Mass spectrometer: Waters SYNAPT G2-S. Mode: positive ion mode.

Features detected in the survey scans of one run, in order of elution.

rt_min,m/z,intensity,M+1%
2.88,315.087,1.4e3,-
2.88,365.112,1.4e3,-
2.88,451.123,1.3e3,-
2.88,249.149,1.2e3,-
2.88,193.122,1.1e3,-
2.88,178.087,6.9e2,-
2.88,351.141,5.9e2,-
2.88,127.039,5.0e2,-
2.89,240.160,1.5e3,-
2.89,339.138,6.9e2,-
2.89,413.177,6.2e2,-
2.89,223.094,4.7e2,-
2.89,191.070,4.0e2,-
2.91,213.185,7.7e3,17
2.91,427.169,6.5e3,27
2.91,389.217,4.3e3,24
2.91,107.086,3.7e3,-
2.91,447.093,2.6e3,-
2.91,235.168,2.4e3,-
2.91,135.117,2.3e3,-
2.91,185.118,1.4e3,-
2.91,149.133,1.4e3,-
2.91,214.086,1.3e3,-
2.91,371.206,1.2e3,-
2.91,442.128,1.2e3,-
2.91,382.207,1.1e3,-
2.91,473.170,1.1e3,-
2.91,525.132,1.1e3,-
2.91,469.073,1.0e3,-
2.91,443.134,9.7e2,-
2.91,487.198,9.5e2,-
2.91,109.102,8.4e2,-
2.91,137.134,7.6e2,-
2.91,353.196,6.7e2,-
2.91,237.112,6.3e2,-
2.91,245.154,6.0e2,-
2.91,335.185,5.7e2,-
2.91,277.143,4.6e2,-
2.93,387.163,6.1e3,19
2.93,170.061,4.4e3,-
2.93,267.157,3.8e3,-
2.93,264.121,2.6e3,-
2.93,203.128,2.3e3,-
2.93,253.142,1.5e3,-
2.93,157.123,9.7e2,-
2.93,321.167,7.9e2,-
2.93,317.101,7.4e2,-
2.93,403.136,7.3e2,-
2.93,187.113,4.9e2,-
2.93,225.149,4.2e2,-
2.95,226.144,4.4e3,12
2.95,311.161,2.0e3,-
2.95,320.153,7.2e2,-
2.95,338.163,5.0e2,-
2.96,207.100,1.1e3,-
2.96,225.122,6.4e2,-
2.96,345.152,5.2e2,-
2.99,130.050,6.5e3,-
2.99,308.152,4.6e3,-
2.99,412.197,4.3e3,-
2.99,151.076,3.5e3,-
2.99,167.107,2.7e3,13
2.99,349.090,2.5e3,-
2.99,269.172,1.7e3,30
2.99,109.065,1.6e3,-
2.99,491.081,1.6e3,-
2.99,297.167,1.5e3,-
2.99,248.131,1.3e3,-
2.99,208.095,1.2e3,-
2.99,111.081,9.0e2,-
2.99,251.140,7.6e2,-
2.99,232.097,6.9e2,-
2.99,463.086,6.9e2,-
2.99,617.237,5.3e2,-
2.99,394.198,4.9e2,-
2.99,355.047,4.8e2,-
2.99,119.049,4.5e2,-
3.01,266.138,6.2e3,15
3.01,130.065,4.2e3,-
3.01,125.097,2.6e3,-
3.01,241.144,2.5e3,-
3.01,275.091,2.4e3,-
3.01,191.144,1.7e3,-
3.01,149.097,1.5e3,-
3.01,295.152,1.4e3,20
3.01,163.112,1.2e3,-
3.01,309.169,1.0e3,-
3.01,407.168,9.7e2,-
3.01,191.107,9.2e2,-
3.01,121.065,7.4e2,-
3.01,181.122,6.8e2,-
3.01,195.137,6.6e2,-
3.01,225.110,4.7e2,-
3.03,447.092,4.9e3,23
3.03,264.121,3.7e3,-
3.03,612.228,2.5e3,-
3.03,139.112,1.5e3,-
3.03,265.107,9.3e2,-
3.03,330.228,9.0e2,-
3.03,369.153,7.1e2,-
3.03,385.185,5.1e2,-
3.04,209.154,9.4e2,-
3.06,419.133,5.6e3,28
3.06,457.088,5.4e3,-
3.06,123.044,5.0e3,-
3.06,133.065,2.2e3,-
3.06,107.050,2.2e3,-
3.06,267.102,2.2e3,-
3.06,237.148,2.1e3,-
3.06,479.166,2.0e3,-
3.06,285.112,1.7e3,-
3.06,662.153,1.7e3,-
3.06,147.045,7.0e2,-
3.06,211.168,6.1e2,-
3.06,199.076,5.6e2,-
3.06,412.203,4.8e2,-
3.06,194.067,4.6e2,-
3.08,244.029,2.0e3,-
3.08,212.090,1.4e3,-
3.08,245.154,8.2e2,-
3.08,227.070,7.0e2,-
3.08,251.164,6.7e2,-
3.08,144.081,6.5e2,-
3.08,188.072,4.2e2,-
3.10,465.073,3.9e3,-
3.10,411.155,3.8e3,-
3.10,464.067,3.4e3,-
3.10,149.060,2.5e3,-
3.10,783.116,2.3e3,51
3.10,547.069,2.0e3,-
3.10,319.061,1.3e3,-
3.10,102.047,9.7e2,-
3.10,246.044,7.1e2,-
3.10,193.158,6.1e2,-
3.11,277.047,4.7e3,21
3.11,181.086,3.0e3,20
3.11,379.100,2.8e3,-
3.11,313.162,1.7e3,-
3.11,471.090,1.3e3,-
3.11,304.060,1.1e3,-
3.11,302.196,7.8e2,-
3.11,498.086,7.1e2,-
3.11,293.021,6.5e2,-
3.11,315.141,5.0e2,-
3.11,265.144,4.3e2,-
3.11,181.065,4.2e2,-
3.11,203.068,4.0e2,-
3.13,346.169,8.9e2,-
3.13,413.215,8.5e2,22
3.13,304.157,6.3e2,-
3.13,353.033,6.2e2,-
3.13,201.126,4.1e2,-
3.15,237.124,7.4e3,-
3.15,335.022,7.4e3,19
3.15,279.134,4.9e3,-
3.15,150.092,1.7e3,-
3.15,195.113,1.1e3,-
3.15,213.124,7.2e2,-
3.15,339.018,6.2e2,-
3.16,253.144,1.5e3,-
3.16,135.081,1.4e3,-
3.16,311.144,9.2e2,-
3.16,350.164,5.8e2,-
3.16,333.144,5.1e2,-
3.16,372.145,4.6e2,-
3.18,365.102,7.7e3,20
3.18,133.065,6.9e3,-
3.18,226.144,5.7e3,-
3.18,255.102,4.8e3,-
3.18,859.241,4.7e3,43
3.18,339.123,4.7e3,-
3.18,147.044,4.3e3,-
3.18,285.112,3.6e3,23
3.18,401.123,3.4e3,-
3.18,347.091,2.9e3,22
3.18,263.056,2.7e3,-
3.18,193.122,2.3e3,-
3.18,165.054,1.7e3,-
3.18,151.112,1.5e3,-
3.18,219.065,1.4e3,-
3.18,189.055,1.3e3,-
3.18,260.102,1.3e3,-
3.18,133.102,1.2e3,-
3.18,137.060,9.9e2,-
3.18,295.165,9.3e2,-
3.18,225.149,8.8e2,-
3.18,517.114,8.6e2,-
3.18,503.086,8.5e2,-
3.18,321.111,7.2e2,-
3.18,173.061,7.2e2,-
3.18,265.084,6.5e2,-
3.18,245.044,5.7e2,-
3.18,503.125,4.9e2,-
3.18,332.154,4.5e2,-
3.20,259.096,3.2e3,-
3.20,269.137,1.6e3,-
3.20,165.128,1.0e3,-
3.20,211.133,9.9e2,-
3.20,201.054,6.3e2,-
3.20,199.022,5.9e2,-
3.20,379.221,5.9e2,-
3.20,463.097,5.8e2,-
3.20,190.124,4.1e2,-
3.22,240.160,2.4e3,21
3.22,452.157,8.7e2,-
3.22,273.113,7.8e2,-
3.22,345.151,6.9e2,-
3.22,241.086,4.4e2,-
3.23,238.144,6.6e3,-
3.23,156.066,5.4e3,-
3.23,163.112,4.2e3,16
3.23,191.143,2.2e3,-
3.23,121.102,2.1e3,-
3.23,337.038,1.6e3,-
3.23,135.117,1.3e3,-
3.23,110.061,1.3e3,-
3.23,1132.115,1.0e3,171
3.23,145.101,9.4e2,-
3.23,209.154,8.9e2,-
3.23,192.138,8.2e2,-
3.23,147.117,7.0e2,-
3.23,173.132,5.8e2,-
3.23,425.180,4.2e2,-
3.26,287.197,2.9e3,-
3.26,287.055,1.6e3,-
3.26,182.154,1.2e3,-
3.26,251.128,7.6e2,-
3.26,376.221,5.6e2,-
3.28,266.139,3.0e3,-
3.28,275.126,2.8e3,-
3.28,235.133,2.4e3,16
3.28,217.122,1.5e3,-
3.28,189.127,1.2e3,-
3.28,207.138,1.0e3,-
3.28,171.117,5.9e2,-
3.30,412.142,4.6e3,23
3.30,507.113,4.0e3,23
3.30,279.080,1.5e3,-
3.30,306.132,1.2e3,-
3.30,191.107,1.0e3,-
3.30,220.079,6.7e2,-
3.30,376.225,6.2e2,-
3.30,233.117,6.0e2,-
3.30,248.128,4.4e2,-
3.31,256.155,5.3e3,18
3.31,285.076,5.2e3,18
3.31,459.129,4.2e3,-
3.31,181.123,2.5e3,-
3.31,239.126,2.2e3,-
3.31,396.111,2.0e3,-
3.31,240.160,2.0e3,-
3.31,477.103,1.8e3,-
3.31,325.086,1.8e3,-
3.31,257.081,1.1e3,-
3.31,307.058,8.6e2,-
3.31,330.137,6.5e2,-
3.31,258.170,5.2e2,-
3.31,301.071,5.0e2,-
3.31,315.050,4.8e2,-
3.31,235.095,4.7e2,-
3.31,475.088,4.4e2,-
3.33,227.060,2.9e3,-
3.33,415.165,2.7e3,-
3.33,280.153,2.4e3,-
3.33,211.094,1.9e3,-
3.33,287.092,1.6e3,-
3.33,161.060,1.1e3,-
3.33,233.076,1.0e3,-
3.33,209.048,6.6e2,-
3.33,267.122,5.4e2,-
3.33,302.057,4.7e2,-
3.35,279.093,1.4e3,-
3.35,216.138,9.3e2,-
3.35,379.170,8.5e2,-
3.35,220.099,4.8e2,-
3.36,197.129,6.5e3,-
3.36,227.176,1.8e3,-
3.36,221.128,1.4e3,-
3.36,251.126,1.1e3,-
3.36,265.142,9.6e2,-
3.36,199.180,8.8e2,-
3.36,273.111,8.2e2,-
3.36,235.170,4.3e2,-
3.36,354.228,4.1e2,-
3.38,295.152,2.1e3,-
3.38,266.136,1.6e3,-
3.38,226.145,1.2e3,-
3.38,227.126,1.0e3,-
3.38,242.042,9.7e2,-
3.38,337.160,8.7e2,-
3.38,466.174,5.1e2,-
3.38,307.152,5.0e2,-
3.40,193.121,9.6e2,-
3.40,223.131,7.6e2,-
3.40,303.087,6.9e2,-
3.42,293.138,2.1e3,22
3.42,197.081,2.0e3,-
3.42,460.211,1.6e3,-
3.42,509.164,1.6e3,-
3.42,158.063,8.6e2,-
3.42,319.127,7.0e2,-
3.42,230.140,5.1e2,-
3.43,130.066,5.8e3,-
3.43,176.071,2.5e3,-
3.43,282.181,1.6e3,-
3.43,197.117,1.0e3,-
3.43,165.091,8.9e2,-
3.43,151.076,7.8e2,-
3.43,192.101,6.6e2,-
3.43,275.091,6.3e2,-
3.43,519.114,4.9e2,-
3.43,357.004,4.8e2,-
3.45,238.106,5.8e3,12
3.45,141.092,2.6e3,-
3.45,193.086,1.6e3,-
3.45,170.118,1.5e3,-
3.45,198.113,1.2e3,-
3.45,216.123,1.1e3,-
3.45,358.222,1.1e3,-
3.45,344.151,5.0e2,-
3.47,229.123,2.5e3,-
3.47,247.133,2.3e3,-
3.47,219.138,1.3e3,-
3.47,279.121,9.7e2,-
3.47,344.154,6.4e2,-
3.47,248.133,6.3e2,-
3.47,237.148,5.7e2,-
3.47,315.123,4.8e2,-
3.47,372.971,4.6e2,-
3.47,370.222,4.3e2,-
3.48,321.168,4.2e2,-
3.48,309.132,4.1e2,-
3.50,209.118,6.5e3,14
3.50,275.126,5.7e3,17
3.50,234.149,5.4e3,-
3.50,233.142,3.8e3,-
3.50,235.133,3.1e3,-
3.50,106.066,2.8e3,-
3.50,168.103,2.3e3,-
3.50,234.044,1.9e3,-
3.50,218.118,1.6e3,-
3.50,122.097,1.4e3,-
3.50,181.087,1.3e3,-
3.50,186.092,1.1e3,-
3.50,144.081,1.0e3,-
3.50,233.081,1.0e3,-
3.50,132.082,8.2e2,-
3.50,135.081,5.6e2,-
3.53,162.022,3.9e3,-
3.53,195.100,2.9e3,-
3.53,356.244,1.2e3,-
3.53,109.102,8.4e2,-
3.53,159.117,5.0e2,-
3.53,262.109,4.9e2,-
3.53,395.167,4.2e2,-
3.55,385.183,1.9e3,-
3.55,351.017,1.6e3,29
3.55,354.137,1.5e3,-
3.55,252.160,9.8e2,-
3.55,215.128,6.5e2,-
3.55,319.152,5.2e2,-
3.55,264.123,4.5e2,-
3.55,401.149,4.2e2,-
3.55,237.111,3.9e2,-
3.56,271.060,7.8e3,15
3.56,278.136,2.9e3,10
3.56,404.228,2.1e3,-
3.56,541.095,1.7e3,40
3.56,256.155,1.7e3,-
3.56,383.168,1.0e3,-
3.56,471.154,9.4e2,-
3.56,238.144,9.1e2,-
3.56,385.146,5.7e2,-
3.58,211.170,7.5e3,16
3.58,133.102,7.1e3,10
3.58,193.159,6.3e3,-
3.58,425.154,5.2e3,-
3.58,119.086,4.0e3,-
3.58,369.191,3.8e3,22
3.58,387.201,3.7e3,22
3.58,233.152,1.4e3,-
3.58,213.078,1.2e3,-
3.58,105.071,1.0e3,-
3.58,440.113,9.7e2,-
3.58,135.117,9.1e2,-
3.58,441.119,8.4e2,-
3.58,374.254,8.3e2,-
3.58,431.164,7.8e2,-
3.58,147.117,7.4e2,-
3.58,351.180,7.0e2,-
3.58,457.111,6.7e2,-
3.58,277.144,5.9e2,-
3.58,335.151,5.3e2,-
3.58,485.180,4.8e2,-
3.58,158.097,4.3e2,-
3.58,350.118,4.1e2,-
3.60,344.197,1.9e3,-
3.60,153.092,1.6e3,-
3.60,294.131,1.2e3,-
3.60,369.116,1.1e3,-
